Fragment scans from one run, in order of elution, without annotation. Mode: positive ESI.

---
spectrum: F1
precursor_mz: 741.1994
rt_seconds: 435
mz: [73.013, 147.043, 149.023, 150.023, 167.035, 168.036, 194.985, 198.958, 207.015, 221.069, 225.027, 239.081, 240.080, 281.039, 282.040, 283.034, 284.998, 299.051, 300.050, 301.048, 326.958, 341.009, 342.010, 344.967, 345.969, 355.061, 356.060, 359.021, 360.022, 361.018, 415.030, 416.029, 417.028, 429.083, 430.082, 739.453]
abundance: [758, 729, 2717, 627, 3359, 459, 1396, 581, 441, 652, 2069, 3311, 618, 2644, 880, 528, 917, 10000, 2487, 1464, 418, 1635, 465, 1543, 483, 2032, 789, 5420, 1766, 913, 2423, 958, 562, 1036, 497, 672]

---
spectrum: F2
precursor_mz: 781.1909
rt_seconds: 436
mz: [73.014, 149.022, 167.034, 223.047, 224.048, 225.029, 266.985, 281.039, 282.039, 284.997, 285.998, 286.995, 297.071, 299.051, 300.051, 301.049, 341.008, 342.009, 343.008, 355.062, 356.062, 357.060, 358.060, 359.021, 360.021, 361.019, 362.020, 371.094, 372.095, 373.090, 374.089, 429.083, 430.083, 431.082, 447.113, 781.191]
abundance: [144, 177, 217, 682, 327, 280, 136, 232, 123, 606, 284, 236, 133, 858, 505, 541, 151, 132, 160, 1212, 1132, 1342, 370, 574, 466, 595, 158, 297, 266, 387, 113, 204, 217, 405, 115, 10000]

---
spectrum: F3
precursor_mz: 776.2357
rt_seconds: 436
mz: [73.014, 149.022, 167.034, 223.048, 224.049, 225.028, 239.079, 266.986, 281.039, 282.038, 284.998, 285.997, 286.995, 297.071, 299.050, 300.051, 301.048, 341.008, 342.010, 355.062, 356.062, 357.060, 358.060, 359.021, 360.021, 361.019, 371.094, 372.094, 373.086, 415.030, 429.083, 430.084, 431.081, 445.114, 446.115, 503.106]
abundance: [438, 656, 902, 3271, 619, 1305, 417, 643, 1531, 367, 2484, 671, 465, 942, 5361, 1317, 771, 1061, 359, 10000, 3738, 2195, 442, 4341, 1279, 920, 3108, 1086, 654, 555, 2277, 988, 659, 823, 374, 402]

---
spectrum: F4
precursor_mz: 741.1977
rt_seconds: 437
mz: [73.015, 147.042, 149.023, 150.023, 167.035, 194.984, 198.957, 221.067, 225.026, 226.028, 239.080, 240.080, 281.038, 282.041, 284.998, 299.050, 300.051, 301.048, 326.960, 341.008, 342.009, 344.969, 345.968, 355.060, 356.060, 357.061, 359.021, 360.021, 361.017, 415.031, 416.029, 417.029, 429.084, 430.085, 503.103, 739.449]
abundance: [627, 1050, 2395, 448, 2893, 1821, 412, 954, 1815, 599, 2472, 507, 2520, 847, 1043, 10000, 2383, 1555, 427, 1810, 627, 1566, 384, 1844, 540, 507, 5122, 1462, 1254, 2524, 948, 768, 1254, 555, 540, 986]

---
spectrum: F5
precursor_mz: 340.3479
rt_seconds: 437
mz: [85.069, 88.045, 100.047, 102.063, 109.071, 116.081, 125.070, 135.092, 149.108, 200.184, 256.250, 257.258, 338.272, 340.348]
abundance: [212, 361, 255, 312, 200, 467, 230, 376, 270, 240, 1003, 212, 261, 10000]

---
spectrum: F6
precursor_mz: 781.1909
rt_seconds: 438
mz: [73.014, 149.022, 167.034, 223.047, 224.048, 225.030, 226.030, 227.025, 266.986, 281.039, 282.039, 283.038, 284.997, 285.997, 286.995, 297.072, 299.051, 300.053, 301.050, 341.007, 343.009, 355.062, 356.063, 357.060, 358.061, 359.020, 359.058, 360.022, 361.020, 371.093, 372.093, 373.091, 429.083, 430.084, 431.082, 781.190]
abundance: [172, 195, 154, 645, 257, 335, 132, 123, 117, 250, 144, 183, 529, 331, 286, 128, 984, 482, 550, 170, 151, 1570, 1273, 1420, 337, 676, 117, 457, 592, 407, 293, 355, 199, 179, 364, 10000]

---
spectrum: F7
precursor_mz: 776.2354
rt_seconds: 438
mz: [73.014, 149.021, 167.035, 223.047, 224.047, 225.028, 239.080, 266.986, 281.039, 282.039, 283.035, 284.997, 285.997, 286.996, 297.071, 299.050, 300.051, 301.049, 341.008, 342.010, 355.061, 356.061, 357.060, 358.059, 359.020, 360.021, 361.018, 371.093, 372.094, 373.086, 415.030, 429.084, 430.081, 431.080, 445.114, 446.116]
abundance: [484, 735, 914, 3115, 676, 1351, 449, 649, 1133, 403, 302, 2812, 768, 368, 760, 5249, 1428, 760, 897, 365, 10000, 3748, 2128, 437, 3828, 1392, 914, 2783, 1256, 902, 466, 2296, 1094, 546, 794, 370]

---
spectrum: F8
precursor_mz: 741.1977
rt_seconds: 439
mz: [149.023, 167.035, 194.984, 198.954, 221.068, 225.026, 226.028, 239.080, 281.039, 282.041, 284.994, 285.999, 299.052, 300.051, 301.048, 302.048, 341.010, 341.258, 344.969, 345.967, 355.063, 356.062, 359.022, 360.023, 361.014, 415.027, 416.029, 429.087, 475.243, 503.113, 509.454, 551.500, 603.541, 607.385, 685.436, 739.451]
abundance: [2588, 2544, 7036, 2939, 993, 1921, 839, 2769, 2050, 634, 1089, 698, 10000, 3152, 1115, 570, 955, 756, 1410, 955, 1326, 922, 3953, 1813, 929, 1678, 602, 685, 583, 589, 1288, 1909, 538, 500, 1274, 4241]

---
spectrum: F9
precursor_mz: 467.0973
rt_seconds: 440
mz: [184.871, 225.028, 465.231, 467.095]
abundance: [525, 904, 745, 10000]

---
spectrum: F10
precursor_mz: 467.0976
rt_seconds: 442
mz: [165.032, 465.243, 467.097]
abundance: [676, 735, 10000]

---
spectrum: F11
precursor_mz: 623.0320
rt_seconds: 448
mz: [269.923, 289.931, 291.927, 329.947, 331.943, 351.952, 353.945, 393.964, 413.971, 415.967, 455.983, 457.981, 475.990, 477.985, 540.003, 541.008, 558.015, 623.031]
abundance: [472, 669, 446, 462, 1205, 799, 602, 2142, 1330, 1272, 1710, 603, 2139, 4266, 10000, 818, 3563, 9783]

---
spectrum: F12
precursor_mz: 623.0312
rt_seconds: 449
mz: [269.923, 287.936, 289.932, 291.926, 331.943, 351.952, 353.946, 371.959, 373.956, 393.963, 413.971, 415.966, 455.983, 457.978, 475.990, 477.986, 540.004, 541.008, 558.015, 623.032]
abundance: [451, 407, 567, 447, 1308, 804, 406, 444, 444, 2160, 1228, 1269, 1783, 559, 2110, 4060, 10000, 836, 2957, 9402]

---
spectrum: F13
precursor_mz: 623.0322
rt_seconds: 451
mz: [289.931, 331.947, 351.952, 353.947, 393.964, 413.971, 415.966, 455.982, 457.982, 475.989, 477.986, 478.986, 540.004, 541.006, 558.016, 623.032]
abundance: [520, 917, 641, 503, 2032, 1455, 1231, 1578, 608, 1927, 3393, 425, 9610, 945, 3208, 10000]

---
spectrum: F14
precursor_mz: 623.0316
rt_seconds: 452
mz: [125.966, 269.924, 287.933, 289.933, 290.915, 291.926, 309.940, 311.935, 329.947, 331.945, 333.941, 351.953, 353.947, 371.962, 373.957, 393.963, 395.962, 413.971, 415.967, 455.983, 457.978, 475.990, 477.985, 540.004, 541.007, 558.015, 623.032]
abundance: [503, 457, 450, 958, 621, 587, 518, 433, 471, 1250, 501, 1179, 707, 413, 481, 2997, 579, 1952, 1452, 2292, 730, 2413, 4241, 10000, 1218, 3741, 9552]

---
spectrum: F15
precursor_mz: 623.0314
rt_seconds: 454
mz: [125.966, 269.924, 289.932, 329.949, 331.945, 351.951, 353.948, 393.964, 395.958, 413.971, 415.965, 455.983, 457.981, 475.990, 477.986, 540.005, 541.006, 558.015, 623.032]
abundance: [477, 477, 733, 400, 937, 748, 433, 2800, 517, 1377, 1454, 2019, 639, 2147, 3749, 10000, 1194, 3092, 9010]

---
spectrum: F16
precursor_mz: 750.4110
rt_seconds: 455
mz: [194.983, 198.956, 511.248, 575.477, 579.506, 693.349, 709.382, 710.386, 711.381, 712.378, 713.389, 714.392, 747.499, 747.567]
abundance: [410, 268, 192, 190, 238, 180, 10000, 5225, 6719, 2141, 638, 182, 182, 190]

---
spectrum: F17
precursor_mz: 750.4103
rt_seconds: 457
mz: [194.984, 198.956, 342.762, 477.242, 579.530, 693.345, 709.381, 710.383, 711.379, 712.383, 713.384]
abundance: [214, 909, 144, 138, 140, 242, 10000, 5322, 4656, 1890, 464]

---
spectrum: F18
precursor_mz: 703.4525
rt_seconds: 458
mz: [97.073, 115.059, 123.088, 176.974, 194.984, 195.987, 211.190, 299.250, 509.453, 510.456, 511.451, 531.433, 701.560, 703.451]
abundance: [134, 146, 183, 362, 10000, 408, 293, 150, 1654, 620, 256, 258, 262, 2139]

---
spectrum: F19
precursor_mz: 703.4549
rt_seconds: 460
mz: [95.055, 109.073, 123.091, 149.025, 176.970, 194.984, 195.985, 196.987, 345.159, 461.221, 509.454, 510.458, 531.437, 701.415, 701.575, 703.459]
abundance: [224, 163, 194, 172, 249, 10000, 218, 130, 121, 134, 1658, 829, 260, 183, 237, 1243]

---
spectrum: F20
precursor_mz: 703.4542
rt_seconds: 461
mz: [90.946, 97.073, 109.076, 158.940, 176.973, 194.985, 195.991, 196.984, 211.192, 461.218, 509.456, 510.454, 531.439, 701.382, 703.454]
abundance: [150, 154, 207, 127, 237, 10000, 328, 130, 123, 165, 1620, 731, 256, 143, 1395]

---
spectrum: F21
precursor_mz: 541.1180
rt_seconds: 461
mz: [149.022, 149.040, 150.022, 151.018, 167.034, 168.034, 169.033, 219.094, 223.046, 225.024, 237.092, 239.077, 256.251, 257.254, 281.034, 282.281, 283.036, 283.253, 299.052, 300.052, 301.047, 302.049, 311.283, 328.952, 344.969, 345.961, 346.964, 359.019, 417.026, 418.025, 538.248, 539.250, 541.118]
abundance: [225, 174, 170, 114, 505, 114, 294, 98, 126, 142, 98, 141, 356, 131, 103, 95, 348, 128, 609, 666, 950, 317, 161, 106, 206, 159, 435, 95, 143, 190, 94, 121, 10000]

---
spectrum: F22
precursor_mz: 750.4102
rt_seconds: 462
mz: [194.982, 198.955, 437.192, 516.232, 709.382, 710.384, 711.381, 712.386, 713.380]
abundance: [175, 568, 123, 119, 10000, 4700, 5620, 1978, 291]

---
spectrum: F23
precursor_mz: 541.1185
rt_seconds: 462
mz: [90.947, 147.042, 149.021, 150.021, 167.035, 168.036, 169.031, 223.077, 224.048, 225.033, 239.078, 240.084, 256.251, 257.255, 281.038, 282.039, 283.038, 283.252, 284.025, 284.283, 285.028, 299.051, 300.052, 301.049, 302.048, 311.280, 328.950, 344.969, 345.967, 346.966, 361.013, 362.019, 371.158, 417.025, 418.027, 541.119]
abundance: [109, 125, 136, 169, 617, 253, 97, 98, 129, 162, 112, 101, 224, 97, 190, 128, 412, 411, 102, 259, 135, 637, 592, 891, 304, 287, 110, 265, 104, 210, 184, 112, 130, 227, 172, 10000]

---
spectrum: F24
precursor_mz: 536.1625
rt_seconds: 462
mz: [73.013, 147.042, 148.041, 149.022, 150.021, 167.035, 168.035, 221.065, 223.046, 224.048, 225.027, 226.024, 239.079, 240.082, 281.038, 282.040, 282.265, 283.026, 299.050, 300.050, 301.049, 302.051, 303.044, 326.955, 328.957, 344.965, 345.964, 346.965, 359.019, 360.020, 361.015, 415.030, 416.029, 417.026, 503.102, 504.103]
abundance: [200, 922, 187, 2878, 674, 2041, 336, 437, 622, 291, 939, 297, 1012, 258, 2866, 919, 280, 506, 10000, 2874, 1664, 230, 181, 816, 190, 1559, 848, 185, 1147, 467, 207, 2634, 1072, 702, 454, 295]

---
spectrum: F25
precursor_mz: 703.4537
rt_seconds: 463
mz: [80.917, 109.073, 111.089, 137.109, 158.943, 176.971, 194.984, 195.989, 196.973, 211.191, 226.939, 509.453, 510.457, 511.463, 531.442, 532.441, 703.452]
abundance: [146, 209, 155, 209, 153, 233, 10000, 368, 341, 153, 164, 1980, 776, 269, 261, 181, 1648]

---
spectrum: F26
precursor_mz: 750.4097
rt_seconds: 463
mz: [176.973, 194.985, 198.956, 693.357, 694.342, 709.381, 710.384, 711.381, 712.382, 713.394, 750.412]
abundance: [139, 144, 667, 321, 132, 10000, 4846, 5830, 2499, 298, 127]

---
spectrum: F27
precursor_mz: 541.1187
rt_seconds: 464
mz: [73.014, 147.039, 149.021, 151.019, 167.034, 168.035, 169.033, 223.048, 224.050, 227.020, 239.080, 241.075, 256.251, 257.251, 281.039, 282.043, 283.037, 283.251, 284.283, 299.051, 300.051, 301.048, 302.049, 303.044, 311.284, 328.955, 343.007, 344.976, 345.970, 346.964, 347.968, 360.018, 361.018, 417.028, 418.028, 541.119]
abundance: [95, 87, 481, 121, 421, 105, 240, 138, 88, 87, 156, 149, 350, 108, 234, 206, 396, 158, 165, 505, 418, 977, 211, 155, 240, 95, 94, 93, 224, 307, 100, 126, 258, 242, 190, 10000]

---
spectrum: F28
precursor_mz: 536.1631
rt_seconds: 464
mz: [73.013, 147.042, 149.022, 150.020, 167.035, 168.034, 221.066, 223.047, 225.027, 239.079, 240.081, 256.248, 281.040, 282.038, 282.265, 283.026, 284.026, 284.990, 299.050, 300.052, 301.048, 302.046, 326.957, 327.952, 341.012, 342.989, 344.969, 345.970, 355.069, 359.020, 360.025, 361.026, 415.032, 416.032, 417.028, 503.109]
abundance: [559, 854, 2269, 382, 2744, 364, 357, 537, 677, 1144, 211, 331, 2825, 934, 284, 474, 204, 208, 10000, 2578, 1399, 330, 608, 350, 286, 322, 1304, 765, 208, 1076, 366, 295, 2140, 672, 599, 341]

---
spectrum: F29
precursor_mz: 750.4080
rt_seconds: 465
mz: [194.982, 198.955, 216.968, 653.311, 693.351, 695.349, 709.381, 710.386, 711.382, 712.386, 713.390, 714.382, 750.409]
abundance: [131, 426, 155, 129, 303, 159, 10000, 5415, 5361, 2047, 303, 121, 186]

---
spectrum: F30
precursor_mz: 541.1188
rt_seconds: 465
mz: [147.041, 148.044, 149.022, 151.019, 167.035, 169.029, 223.047, 224.046, 225.026, 227.024, 239.079, 241.076, 256.251, 257.253, 281.035, 282.044, 283.036, 283.255, 284.036, 299.051, 300.051, 301.049, 302.050, 303.047, 311.286, 327.957, 328.951, 344.971, 346.964, 359.020, 360.020, 361.019, 416.030, 417.027, 418.028, 541.119]
abundance: [126, 91, 303, 119, 277, 90, 63, 61, 89, 73, 83, 75, 177, 62, 109, 139, 252, 66, 142, 581, 457, 835, 244, 123, 75, 62, 122, 108, 295, 76, 90, 89, 88, 166, 132, 10000]

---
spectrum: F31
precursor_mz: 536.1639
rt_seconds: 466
mz: [73.014, 91.026, 147.042, 149.022, 150.023, 167.034, 168.035, 221.069, 223.047, 225.026, 226.027, 239.080, 240.082, 281.038, 282.036, 283.019, 283.035, 284.997, 297.075, 299.050, 300.050, 301.050, 302.048, 326.957, 327.953, 341.009, 344.968, 345.968, 346.966, 356.059, 359.021, 360.019, 415.030, 416.033, 417.029, 503.103]
abundance: [294, 244, 737, 2345, 395, 2859, 242, 449, 427, 740, 190, 1161, 190, 2847, 629, 594, 509, 226, 156, 10000, 2800, 1458, 341, 568, 188, 360, 1669, 631, 541, 152, 1000, 451, 1627, 782, 399, 179]

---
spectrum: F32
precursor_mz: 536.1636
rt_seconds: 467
mz: [73.014, 147.043, 148.044, 149.022, 150.023, 151.020, 167.034, 168.036, 169.032, 221.068, 222.066, 223.047, 224.049, 225.024, 226.029, 239.079, 240.081, 281.039, 282.038, 283.027, 285.000, 299.050, 300.051, 301.047, 326.956, 328.952, 341.008, 344.968, 345.966, 346.967, 359.018, 360.023, 415.029, 416.029, 417.032, 504.101]
abundance: [398, 1367, 343, 2499, 307, 266, 2734, 497, 202, 408, 213, 649, 210, 1025, 210, 892, 213, 3118, 712, 465, 260, 10000, 2932, 1699, 678, 214, 381, 1486, 682, 315, 1346, 357, 1445, 782, 398, 227]

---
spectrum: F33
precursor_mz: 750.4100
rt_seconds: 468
mz: [198.957, 693.348, 695.353, 709.382, 710.384, 711.383, 712.385, 713.386, 750.405]
abundance: [211, 384, 124, 10000, 4761, 4983, 1854, 486, 140]

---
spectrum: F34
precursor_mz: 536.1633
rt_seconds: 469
mz: [73.014, 147.043, 149.022, 150.024, 167.035, 168.034, 169.032, 207.011, 221.071, 223.048, 225.025, 226.026, 239.080, 240.081, 241.077, 281.039, 282.038, 283.021, 299.050, 300.051, 301.048, 302.047, 326.955, 327.956, 341.011, 343.001, 344.968, 345.968, 346.964, 359.021, 360.019, 361.019, 415.030, 416.032, 417.031, 503.103]
abundance: [828, 1002, 3000, 554, 2976, 541, 262, 213, 433, 467, 1239, 222, 1033, 447, 201, 2939, 974, 699, 10000, 2747, 1382, 380, 641, 215, 232, 221, 2318, 706, 459, 1230, 448, 253, 2057, 826, 450, 301]

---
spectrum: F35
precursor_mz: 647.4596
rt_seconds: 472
mz: [95.054, 109.074, 147.093, 291.103, 347.166, 441.289, 442.290, 479.226, 645.560, 647.460]
abundance: [291, 349, 865, 768, 1694, 2302, 794, 327, 357, 10000]

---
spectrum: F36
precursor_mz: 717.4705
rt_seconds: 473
mz: [96.058, 111.089, 158.939, 176.970, 194.984, 299.241, 523.467, 524.468, 715.548, 717.473]
abundance: [207, 237, 243, 323, 10000, 219, 2166, 625, 231, 1250]

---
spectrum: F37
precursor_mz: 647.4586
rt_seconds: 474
mz: [80.915, 147.096, 189.142, 291.106, 292.107, 329.153, 347.168, 403.230, 441.287, 442.294, 546.444, 591.404, 645.323, 647.459]
abundance: [272, 927, 851, 598, 417, 441, 1292, 391, 2023, 402, 307, 529, 441, 10000]

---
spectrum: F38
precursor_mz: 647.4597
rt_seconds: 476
mz: [147.095, 189.143, 291.109, 347.169, 385.221, 386.245, 441.286, 442.292, 591.394, 645.491, 647.459]
abundance: [709, 407, 778, 1760, 375, 338, 2030, 599, 787, 389, 10000]

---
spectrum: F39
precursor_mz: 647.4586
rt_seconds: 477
mz: [147.094, 158.941, 189.144, 195.079, 291.102, 347.168, 348.168, 441.290, 442.287, 591.395, 645.326, 645.475, 645.532, 647.458]
abundance: [917, 359, 572, 354, 1077, 1639, 558, 1159, 436, 374, 398, 374, 403, 10000]

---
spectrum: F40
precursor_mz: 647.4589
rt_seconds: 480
mz: [147.093, 189.144, 205.053, 291.100, 347.165, 385.224, 441.287, 442.294, 443.292, 647.458]
abundance: [873, 813, 712, 544, 2352, 464, 2937, 941, 518, 10000]

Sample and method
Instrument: impact HD
Sample: run type: pooled QC
Dataset: Human Skin Microbiome Isolates
